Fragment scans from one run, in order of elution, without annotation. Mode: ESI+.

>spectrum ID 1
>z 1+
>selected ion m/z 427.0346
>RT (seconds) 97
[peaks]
[427.0332, 999]
[269.1115, 714]
[271.1271, 259]
[299.1216, 120]
[409.2303, 119]
[285.1064, 55]
[300.1292, 44]
[244.0804, 42]
[241.1166, 35]
[391.2177, 30]

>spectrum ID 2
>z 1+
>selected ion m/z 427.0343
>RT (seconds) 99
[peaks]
[427.0331, 999]
[269.1114, 693]
[271.1270, 283]
[299.1216, 101]
[409.2303, 93]
[285.1063, 56]
[300.1297, 50]
[244.0792, 38]
[241.1162, 34]
[212.0542, 31]
[391.2180, 30]
[213.0858, 29]

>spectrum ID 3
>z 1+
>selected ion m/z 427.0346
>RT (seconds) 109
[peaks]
[427.0330, 999]
[269.1113, 722]
[271.1269, 263]
[299.1215, 117]
[300.1292, 57]
[285.1064, 54]
[213.0854, 34]
[283.1272, 32]
[244.0795, 29]

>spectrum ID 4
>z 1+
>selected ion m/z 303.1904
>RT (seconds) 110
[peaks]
[70.0644, 999]
[303.1936, 776]
[183.1479, 691]
[285.1791, 487]
[206.1372, 370]
[211.1063, 361]
[216.1215, 215]
[86.0957, 147]
[188.1268, 144]
[211.1426, 129]
[190.1064, 79]
[229.1167, 70]
[103.0383, 61]
[141.1011, 58]
[169.0950, 57]
[285.1198, 45]

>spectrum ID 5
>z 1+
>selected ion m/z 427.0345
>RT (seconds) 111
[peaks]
[427.0336, 999]
[269.1117, 671]
[271.1273, 250]
[299.1218, 107]
[285.1062, 52]
[300.1297, 48]
[213.0851, 35]
[241.1163, 32]
[244.0805, 31]
[253.1172, 28]

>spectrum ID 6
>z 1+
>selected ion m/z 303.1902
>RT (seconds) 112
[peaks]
[70.0645, 999]
[303.1922, 887]
[183.1481, 712]
[206.1375, 426]
[285.1792, 377]
[211.1064, 234]
[216.1217, 177]
[86.0957, 147]
[211.1427, 129]
[188.1269, 103]
[229.1176, 67]

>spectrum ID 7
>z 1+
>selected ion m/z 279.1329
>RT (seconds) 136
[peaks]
[279.1339, 999]
[120.0800, 227]
[247.1064, 145]
[163.0856, 133]
[222.1113, 127]
[177.1012, 112]
[261.1222, 94]
[103.0382, 85]
[205.0972, 54]
[166.0853, 43]
[261.0869, 31]
[132.0648, 23]
[148.0748, 17]
[233.1299, 15]
[86.0593, 15]
[251.1033, 13]
[262.1038, 13]
[234.1101, 12]
[235.1427, 10]
[261.1596, 10]

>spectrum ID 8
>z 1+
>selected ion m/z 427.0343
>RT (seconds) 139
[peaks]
[427.0332, 999]
[269.1114, 677]
[271.1271, 282]
[299.1216, 115]
[285.1064, 57]
[300.1291, 54]
[244.0796, 43]
[257.0756, 35]
[241.1166, 28]
[212.0539, 28]

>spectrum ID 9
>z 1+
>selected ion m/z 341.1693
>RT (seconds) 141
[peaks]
[221.1271, 999]
[240.1215, 818]
[341.1712, 694]
[120.0799, 608]
[249.1222, 386]
[222.1111, 226]
[323.1585, 215]
[280.1162, 172]
[323.1221, 142]
[203.1165, 142]
[74.0594, 141]
[231.1118, 140]
[103.0381, 76]
[295.1280, 61]
[178.0855, 61]
[101.0703, 56]
[305.1465, 49]
[91.0535, 47]
[176.1058, 47]
[195.1120, 42]
[305.1112, 42]
[177.1010, 42]

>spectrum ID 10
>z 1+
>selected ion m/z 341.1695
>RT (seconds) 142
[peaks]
[221.1271, 999]
[240.1215, 858]
[341.1705, 851]
[120.0798, 624]
[249.1219, 409]
[222.1111, 258]
[323.1586, 232]
[323.1219, 206]
[280.1156, 150]
[74.0593, 138]
[203.1165, 115]
[231.1125, 114]
[322.9872, 85]
[295.1295, 81]
[305.1120, 77]
[305.1489, 61]
[278.9981, 59]
[103.0381, 55]
[178.0855, 55]
[91.0532, 54]
[176.1062, 54]
[292.9782, 48]
[177.1010, 46]
[323.2483, 45]
[296.1104, 44]
[175.0856, 43]
[101.0702, 42]
[277.1154, 42]

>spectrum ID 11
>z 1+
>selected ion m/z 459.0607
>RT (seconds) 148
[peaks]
[261.1066, 999]
[198.9603, 971]
[260.0987, 480]
[201.0858, 411]
[72.0563, 139]
[331.1484, 104]
[247.1275, 102]
[231.0961, 102]
[229.0809, 77]
[427.0336, 63]
[89.0591, 50]
[275.1213, 49]
[387.0024, 47]
[213.0856, 44]
[269.1112, 41]

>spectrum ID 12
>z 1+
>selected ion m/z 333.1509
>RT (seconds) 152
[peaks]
[315.1259, 999]
[315.0925, 928]
[301.1152, 451]
[287.1380, 361]
[305.1074, 351]
[287.0970, 340]
[305.1455, 330]
[289.1512, 328]
[315.1657, 259]
[86.0955, 205]
[273.1193, 192]
[215.1051, 178]
[289.1132, 177]
[291.1304, 168]
[201.0887, 154]
[213.0900, 151]
[169.1587, 150]
[241.0828, 145]
[289.1880, 140]
[288.1227, 133]
[133.0294, 132]
[243.1382, 123]

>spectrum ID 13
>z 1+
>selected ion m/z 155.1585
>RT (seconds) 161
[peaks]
[155.1581, 999]
[121.0972, 732]
[92.0597, 277]
[91.0535, 164]

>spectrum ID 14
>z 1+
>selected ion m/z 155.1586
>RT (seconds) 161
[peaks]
[155.1582, 999]
[121.0972, 713]
[92.0597, 269]
[91.0535, 155]

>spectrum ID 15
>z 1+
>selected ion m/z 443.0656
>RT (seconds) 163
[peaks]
[245.1116, 999]
[198.9602, 553]
[185.0909, 338]
[244.1038, 338]
[315.1530, 86]
[443.0620, 78]
[72.0563, 60]
[259.1277, 46]

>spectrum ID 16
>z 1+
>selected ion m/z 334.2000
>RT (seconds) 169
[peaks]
[334.1986, 999]
[316.1158, 36]
[236.1629, 22]
[288.1240, 15]
[316.1558, 14]
[316.1896, 13]
[275.1489, 9]
[182.1155, 9]
[260.0915, 7]
[316.0804, 7]
[306.1338, 7]
[317.1479, 7]
[187.1069, 6]
[288.0859, 6]
[246.1115, 6]
[289.1159, 6]
[306.0938, 6]
[260.1286, 5]
[317.1107, 5]
[298.1052, 5]
[288.1608, 5]

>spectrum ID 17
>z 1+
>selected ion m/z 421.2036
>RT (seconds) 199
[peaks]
[421.2065, 999]
[363.1606, 82]
[403.1424, 36]
[375.1505, 19]
[357.1345, 13]
[403.1833, 10]
[361.1323, 10]
[403.0986, 9]
[385.1314, 8]
[233.1350, 8]
[359.1481, 8]
[315.1203, 7]
[339.1203, 7]
[377.1603, 7]
[329.1420, 6]
[364.1623, 6]
[404.1295, 6]
[376.1363, 5]
[347.1192, 5]

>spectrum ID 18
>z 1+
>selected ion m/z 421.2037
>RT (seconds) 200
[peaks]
[421.2046, 999]
[363.1602, 62]
[403.1443, 40]
[375.1500, 18]
[357.1336, 15]
[403.1942, 13]
[403.1029, 10]
[233.1343, 10]
[311.1269, 10]
[385.1333, 10]
[329.1413, 9]
[347.1222, 9]
[389.1309, 8]
[232.1321, 8]
[393.1650, 8]
[359.1093, 8]
[315.1246, 8]
[347.1557, 7]
[377.1185, 7]
[377.1620, 7]
[359.1517, 7]
[361.1335, 7]
[339.1206, 7]
[375.1078, 6]
[329.1037, 6]
[241.1214, 6]
[283.0950, 6]
[257.1161, 5]

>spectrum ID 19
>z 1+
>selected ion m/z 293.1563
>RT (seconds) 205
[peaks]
[293.1562, 999]
[171.1200, 968]
[172.1233, 68]
[275.1459, 53]
[105.0329, 42]

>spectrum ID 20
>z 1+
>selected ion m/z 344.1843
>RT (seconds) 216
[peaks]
[344.1837, 999]
[284.9929, 265]
[148.1112, 209]
[158.0717, 186]
[204.0770, 124]
[159.0796, 79]
[238.9876, 45]
[200.9722, 38]
[160.0876, 36]
[216.9673, 25]
[266.9822, 16]
[60.0802, 12]
[256.9979, 12]

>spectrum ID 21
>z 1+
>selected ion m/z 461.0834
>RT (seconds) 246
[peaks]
[461.0796, 999]
[231.1360, 204]
[232.1441, 168]
[171.1155, 151]
[121.0999, 144]
[163.0744, 142]
[198.9605, 139]
[249.0124, 133]
[93.0691, 130]
[81.0691, 121]
[161.1315, 112]
[443.0779, 109]
[181.0848, 107]
[121.0640, 105]
[443.1741, 102]
[147.1158, 101]
[131.0153, 98]
[161.0252, 95]
[105.0687, 88]
[135.1162, 84]
[185.1308, 84]
[208.9806, 81]
[135.0798, 77]
[359.0486, 76]
[113.0228, 76]
[119.0151, 75]
[173.1307, 74]
[172.1237, 72]

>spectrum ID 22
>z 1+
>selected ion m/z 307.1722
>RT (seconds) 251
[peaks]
[185.1354, 999]
[307.1715, 744]
[186.1387, 81]

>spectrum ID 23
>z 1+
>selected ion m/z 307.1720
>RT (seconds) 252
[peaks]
[185.1355, 999]
[307.1717, 789]
[186.1388, 76]

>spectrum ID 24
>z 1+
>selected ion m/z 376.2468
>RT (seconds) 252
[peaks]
[376.2472, 999]
[358.2004, 33]
[263.1375, 33]
[345.1729, 26]
[183.1481, 14]
[70.0646, 10]
[229.1534, 8]
[358.1642, 8]
[316.1879, 7]
[285.1694, 5]

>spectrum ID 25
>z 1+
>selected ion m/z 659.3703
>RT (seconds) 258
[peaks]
[658.3655, 999]
[659.3679, 950]
[658.5038, 28]

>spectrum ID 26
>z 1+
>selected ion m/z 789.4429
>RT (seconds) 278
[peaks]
[789.4401, 999]

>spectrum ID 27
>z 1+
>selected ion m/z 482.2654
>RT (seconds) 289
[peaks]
[390.2177, 999]
[482.2642, 264]
[391.2209, 158]

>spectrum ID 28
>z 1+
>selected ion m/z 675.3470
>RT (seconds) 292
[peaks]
[675.3444, 999]
[176.1059, 245]
[601.3444, 234]
[602.3471, 92]
[177.1103, 30]
[234.1111, 29]
[206.1164, 23]
[603.3505, 16]

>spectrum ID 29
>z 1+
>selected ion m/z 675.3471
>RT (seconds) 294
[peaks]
[675.3451, 999]
[601.3447, 213]
[176.1060, 181]
[234.1123, 27]

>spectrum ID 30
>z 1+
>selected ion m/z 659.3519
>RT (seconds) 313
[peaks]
[659.3503, 999]
[176.1061, 245]
[585.3501, 212]
[586.3539, 86]
[234.1113, 37]
[206.1165, 35]
[177.1102, 32]
[587.3577, 16]

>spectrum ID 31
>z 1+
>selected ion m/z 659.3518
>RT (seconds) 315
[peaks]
[659.3505, 999]
[176.1060, 212]
[585.3504, 201]
[586.3542, 56]
[234.1110, 29]
[206.1167, 26]
[177.1104, 17]

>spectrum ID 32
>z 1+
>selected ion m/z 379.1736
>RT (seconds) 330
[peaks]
[379.1689, 999]
[361.1611, 146]
[315.1569, 99]
[343.1507, 77]
[333.1645, 77]
[297.1462, 68]
[269.1517, 57]
[235.1306, 56]
[287.1616, 56]
[319.1523, 52]
[301.1415, 51]
[243.1372, 41]
[341.1559, 40]
[273.1482, 38]
[241.1220, 36]
[259.1670, 33]
[259.1319, 32]
[271.1690, 32]
[317.1709, 30]
[361.1234, 29]
[231.1369, 29]
[255.1365, 29]
[173.0945, 28]
[333.1317, 27]
[231.0996, 27]
[213.1253, 27]
[187.1107, 27]
[283.1318, 27]

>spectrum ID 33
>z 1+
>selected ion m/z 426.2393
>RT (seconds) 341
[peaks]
[408.2275, 999]

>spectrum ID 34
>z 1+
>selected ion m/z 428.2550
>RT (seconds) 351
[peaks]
[428.2542, 999]
[392.2780, 58]
[393.2814, 20]
[252.1585, 13]
[288.1348, 12]

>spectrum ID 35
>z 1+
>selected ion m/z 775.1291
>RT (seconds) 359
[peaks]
[361.2463, 999]
[503.3083, 693]
[501.2929, 593]
[489.1578, 574]
[362.2542, 398]
[485.2980, 359]
[343.2357, 328]
[483.2836, 247]
[647.2155, 243]
[521.3187, 197]
[775.1255, 191]
[629.2032, 178]
[98.0957, 177]
[363.2627, 152]
[519.3027, 150]
[387.2617, 123]
[403.2566, 118]
[344.2443, 116]
[391.2563, 109]
[252.1939, 107]
[228.1584, 97]
[385.2472, 96]
[467.2867, 85]
[471.1476, 85]
[502.2986, 74]
[513.1570, 71]
[611.1978, 71]
[266.2099, 68]

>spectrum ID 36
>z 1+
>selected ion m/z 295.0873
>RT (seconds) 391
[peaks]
[295.0870, 999]
[277.1377, 36]
[267.1733, 29]
[193.1219, 27]
[259.1294, 26]
[231.1371, 26]
[221.1164, 25]
[267.1380, 25]
[203.1062, 21]
[217.1212, 19]
[249.1270, 18]
[129.0536, 18]
[253.1210, 17]
[219.0565, 17]
[175.1112, 17]
[235.0517, 16]
[221.1525, 15]
[253.1586, 15]
[203.1416, 14]
[119.0848, 14]
[267.0999, 14]
[235.1475, 14]
[239.1421, 13]
[277.1177, 13]
[249.1642, 13]
[235.1318, 13]
[147.0795, 13]
[213.1272, 12]

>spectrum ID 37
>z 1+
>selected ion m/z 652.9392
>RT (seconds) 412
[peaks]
[372.8560, 999]
[236.0672, 883]
[168.0049, 318]
[389.8826, 189]
[149.9946, 82]
[245.9522, 74]
[245.1272, 55]
[86.0956, 53]
[218.0569, 44]
[180.0049, 41]

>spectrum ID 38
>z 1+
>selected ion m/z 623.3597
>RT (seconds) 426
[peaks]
[623.3607, 999]
[206.1174, 106]
[184.0721, 68]
[160.9243, 52]
[305.0105, 52]
[127.9938, 49]
[476.4684, 49]
[303.3382, 45]
[185.0214, 44]
[82.0240, 42]
[522.3683, 42]
[203.0126, 41]
[65.0014, 35]

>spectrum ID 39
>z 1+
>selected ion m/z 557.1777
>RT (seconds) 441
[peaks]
[279.0917, 999]

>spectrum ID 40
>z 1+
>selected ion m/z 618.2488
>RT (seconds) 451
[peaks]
[292.2618, 999]
[310.2723, 288]
[274.2514, 179]
[257.2248, 69]
[275.2350, 68]
[420.1732, 61]
[262.2510, 52]
[454.3141, 47]

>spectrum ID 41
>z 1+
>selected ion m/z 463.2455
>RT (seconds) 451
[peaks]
[133.1005, 999]
[205.1215, 944]
[135.0798, 859]
[145.1009, 817]
[159.1160, 801]
[147.1156, 765]
[171.1154, 712]
[123.0799, 706]
[161.0953, 689]
[95.0850, 645]
[137.0597, 621]
[147.0799, 598]
[371.2186, 581]
[125.0956, 575]
[151.0744, 564]
[119.0852, 557]
[165.0904, 555]
[131.0848, 548]
[187.1115, 546]
[137.0955, 537]
[195.1172, 524]
[153.0900, 522]
[243.1344, 513]
[93.0691, 498]
[226.2154, 465]
[199.1116, 429]
[81.0692, 427]
[157.1004, 402]

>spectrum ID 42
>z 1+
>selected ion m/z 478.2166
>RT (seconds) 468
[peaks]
[112.1112, 999]
[350.3033, 497]
[478.2133, 128]
[238.2151, 93]
[332.2925, 51]

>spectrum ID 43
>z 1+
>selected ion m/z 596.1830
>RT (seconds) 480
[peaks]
[309.2408, 999]
[327.2512, 280]
[235.2043, 253]
[217.1940, 134]
[278.2467, 108]
[155.0095, 103]
[271.2254, 85]
[62.0596, 82]
[455.1632, 55]
[216.0620, 48]
[173.0196, 44]
[113.0954, 41]

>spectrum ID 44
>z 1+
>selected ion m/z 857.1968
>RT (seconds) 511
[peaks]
[693.3052, 999]
[531.2534, 290]
[695.3206, 253]
[347.0926, 78]
[533.2677, 78]
[519.1660, 45]
[363.0883, 41]

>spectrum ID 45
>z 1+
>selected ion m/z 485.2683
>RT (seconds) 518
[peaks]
[285.2408, 999]
[139.0146, 230]
[286.2442, 146]
[213.0511, 91]
[405.2378, 49]

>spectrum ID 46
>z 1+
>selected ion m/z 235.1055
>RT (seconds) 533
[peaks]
[235.1051, 999]
[151.0383, 582]
[111.0530, 229]

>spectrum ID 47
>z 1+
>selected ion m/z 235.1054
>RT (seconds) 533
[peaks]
[235.1051, 999]
[151.0383, 480]
[111.0530, 184]
[152.0416, 20]

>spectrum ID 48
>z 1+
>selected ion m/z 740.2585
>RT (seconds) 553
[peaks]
[574.3698, 999]
[576.3807, 533]
[575.3728, 414]
[577.3867, 145]
[132.1009, 97]
[578.3917, 77]
[400.2303, 57]
[440.2614, 51]
[612.3454, 51]
[192.1219, 50]
[740.2546, 41]

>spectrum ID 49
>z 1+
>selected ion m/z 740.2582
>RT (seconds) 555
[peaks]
[574.3700, 999]
[575.3733, 726]
[576.3809, 500]
[577.3860, 241]
[400.2304, 73]
[578.3911, 61]
[190.1059, 56]
[612.3427, 56]
[440.2611, 46]
[132.1010, 42]
[320.1687, 40]

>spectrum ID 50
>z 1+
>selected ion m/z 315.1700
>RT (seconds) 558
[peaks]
[315.1694, 999]
[170.0847, 759]
[154.1077, 410]
[171.0882, 57]
[186.1639, 35]
[153.1015, 35]
[114.9606, 32]

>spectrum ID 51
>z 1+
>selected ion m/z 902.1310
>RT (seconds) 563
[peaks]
[572.3544, 999]
[574.3689, 988]
[573.3580, 419]
[575.3726, 337]
[576.3801, 195]
[132.1010, 132]
[400.2300, 121]
[738.2462, 115]
[190.1063, 87]
[610.3347, 85]
[320.1680, 74]
[494.3083, 72]
[736.2419, 68]
[608.3286, 54]
[360.1985, 47]
[740.2573, 42]
[440.2606, 41]
[612.3461, 41]

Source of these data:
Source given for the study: environmental samples
MS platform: LTQ Orbitrap Elite
This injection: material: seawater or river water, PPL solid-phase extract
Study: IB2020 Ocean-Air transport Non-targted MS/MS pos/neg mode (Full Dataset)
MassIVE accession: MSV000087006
